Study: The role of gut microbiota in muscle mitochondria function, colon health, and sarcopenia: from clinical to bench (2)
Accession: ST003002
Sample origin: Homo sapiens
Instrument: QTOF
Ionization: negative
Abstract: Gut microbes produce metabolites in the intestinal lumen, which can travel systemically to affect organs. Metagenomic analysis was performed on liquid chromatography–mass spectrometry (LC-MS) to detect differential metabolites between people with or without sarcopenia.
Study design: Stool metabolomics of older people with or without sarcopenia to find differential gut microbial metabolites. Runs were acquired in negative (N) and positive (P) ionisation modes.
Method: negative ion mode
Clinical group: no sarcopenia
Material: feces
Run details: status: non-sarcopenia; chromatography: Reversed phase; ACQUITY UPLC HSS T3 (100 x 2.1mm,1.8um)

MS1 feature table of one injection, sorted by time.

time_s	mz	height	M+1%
188	397.186	5.4e2	-
188	291.087	3.3e2	-
188	393.893	3.0e2	-
188	192.958	6.4e2	-
189	201.024	5.5e2	-
189	529.154	3.3e2	-
190	473.098	6.5e2	-
190	117.020	4.1e2	-
190	158.847	3.1e2	-
190	217.851	2.8e2	-
190	411.106	1.7e3	-
190	375.130	1.5e3	-
190	438.126	1.3e3	-
190	255.088	1.1e3	-
190	227.129	3.4e2	-
190	435.150	3.3e2	-
190	955.968	3.2e2	-
191	356.125	2.8e2	-
191	198.906	2.7e2	-
191	240.088	1.2e3	-
191	217.108	7.0e2	-
191	199.098	5.1e2	-
191	261.134	3.9e2	-
191	197.903	3.1e2	-
191	514.891	2.9e2	-
192	220.061	7.7e2	-
192	165.020	4.4e2	-
192	232.975	3.2e2	-
193	287.103	1.6e3	21
193	331.118	5.8e2	-
193	195.933	3.8e2	-
193	394.113	3.7e2	-
193	347.124	4.3e2	-
194	259.816	8.7e2	-
194	236.056	6.1e2	-
194	384.934	4.6e2	-
194	291.988	3.1e2	-
194	97.960	3.1e2	-
194	300.182	6.1e2	-
195	361.093	1.1e3	-
195	343.129	5.2e2	-
195	405.120	4.7e2	-
195	410.035	1.2e3	-
195	231.069	1.0e3	-
195	450.005	7.7e2	-
195	412.032	7.7e2	-
195	981.016	3.9e2	-
195	307.122	3.7e2	-
195	243.896	3.8e2	-
196	241.107	4.3e2	-
196	983.990	2.7e2	-
197	143.071	1.2e3	-
197	243.081	8.9e2	-
197	203.092	5.5e2	-
197	201.888	4.1e2	-
197	160.811	3.9e2	-
197	407.101	3.4e2	-
197	220.846	3.3e2	-
197	232.975	3.2e2	-
197	330.203	5.0e2	-
197	135.046	3.8e2	-
197	203.832	3.2e2	-
198	137.061	7.2e2	-
198	209.949	5.9e2	-
198	217.108	1.4e3	-
198	585.159	5.5e2	-
198	165.913	5.1e2	-
198	217.851	3.0e2	-
198	214.880	3.0e2	-
199	238.072	6.8e2	-
199	229.144	5.4e2	-
199	223.843	5.3e2	-
199	141.017	4.6e2	-
199	197.765	3.6e2	-
199	198.907	3.2e2	-
199	203.886	3.5e2	-
199	108.046	2.5e2	-
200	137.025	7.0e2	-
200	269.103	3.4e2	-
200	227.129	2.7e2	-
200	115.077	8.7e2	-
200	187.861	7.5e2	-
200	215.093	5.3e2	-
201	225.076	9.5e2	-
201	201.835	5.6e2	-
201	222.078	4.8e2	-
201	372.213	4.4e2	-
201	223.061	3.9e2	-
201	311.881	1.0e3	-
201	313.878	9.8e2	-
201	121.029	7.1e2	-
201	93.035	6.1e2	-
201	353.116	5.4e2	-
201	139.040	5.1e2	-
201	380.135	4.6e2	-
201	393.893	3.1e2	-
202	257.129	1.3e3	-
202	317.139	1.2e3	-
202	345.108	1.3e3	-
202	277.155	4.4e2	-
203	245.048	8.0e2	-
203	384.933	3.0e2	-
203	561.839	1.3e3	-
203	299.149	1.1e3	-
203	512.992	9.7e2	-
203	510.002	4.4e2	-
203	476.930	3.0e2	-
204	539.910	8.8e2	-
204	845.928	8.7e2	-
204	881.904	7.1e2	-
204	361.027	6.8e2	-
204	847.926	6.3e2	-
204	487.012	5.8e2	-
204	843.932	5.7e2	-
204	643.994	5.4e2	-
204	541.098	5.0e2	-
204	644.993	4.7e2	-
204	514.985	4.5e2	-
204	514.941	3.8e2	-
204	471.010	3.6e2	-
204	842.999	1.1e3	-
204	359.030	9.3e2	-
204	537.912	8.2e2	-
204	883.901	6.5e2	-
204	489.014	5.8e2	-
204	119.947	4.3e2	-
204	539.027	4.3e2	-
204	543.096	3.7e2	-
204	512.945	3.6e2	-
204	912.966	3.1e2	-
205	524.868	5.2e2	-
205	537.029	4.5e2	-
205	545.910	3.2e2	-
205	525.862	8.9e2	-
205	560.844	5.0e2	-
206	131.071	7.9e2	-
207	99.926	3.1e2	-
207	230.140	7.0e2	-
208	287.186	1.0e3	-
208	345.098	4.0e2	-
208	217.851	3.6e2	-
208	145.862	3.1e2	-
208	393.893	2.4e2	-
209	247.118	8.9e2	-
209	363.118	5.6e2	-
209	243.897	4.3e2	-
209	315.108	7.6e2	-
209	122.894	7.2e2	-
209	217.107	4.2e2	-
210	544.243	1.6e3	33
210	373.176	6.6e2	-
210	158.847	3.8e2	-
210	166.865	3.7e2	-
210	244.065	5.3e2	-
211	178.834	8.2e2	-
211	146.062	1.7e3	-
211	367.988	1.6e3	-
211	403.964	1.4e3	-
211	405.962	1.4e3	-
211	225.113	1.2e3	-
211	369.985	1.1e3	-
211	265.106	9.2e2	-
211	306.119	7.1e2	-
211	344.066	6.2e2	-
211	363.072	5.2e2	-
211	181.124	4.6e2	-
211	371.218	4.5e2	-
211	328.098	4.1e2	-
211	379.039	3.7e2	-
211	233.059	3.6e2	-
211	407.959	3.5e2	-
212	201.113	1.1e3	-
212	203.129	6.1e2	-
212	171.103	3.9e2	-
212	171.066	3.6e2	-
212	491.228	4.8e2	-
212	127.077	4.1e2	-
212	419.098	3.1e2	-
213	209.046	1.7e3	-
213	215.092	1.6e3	-
213	227.129	1.0e3	-
213	354.056	7.3e2	-
213	179.841	5.5e2	-
213	285.099	3.8e2	-
214	229.108	4.6e2	-
214	285.929	1.2e3	-
214	321.904	1.1e3	-
214	141.056	8.2e2	-
214	287.925	5.9e2	-
214	323.901	5.1e2	-
214	103.920	4.3e2	-
214	243.033	4.1e2	-
214	215.129	3.2e2	-
214	97.961	3.0e2	-
215	319.907	1.1e3	-
215	283.931	8.9e2	-
215	514.892	2.3e2	-
215	247.155	4.4e2	-
215	119.037	4.0e2	-
216	315.180	4.2e2	-
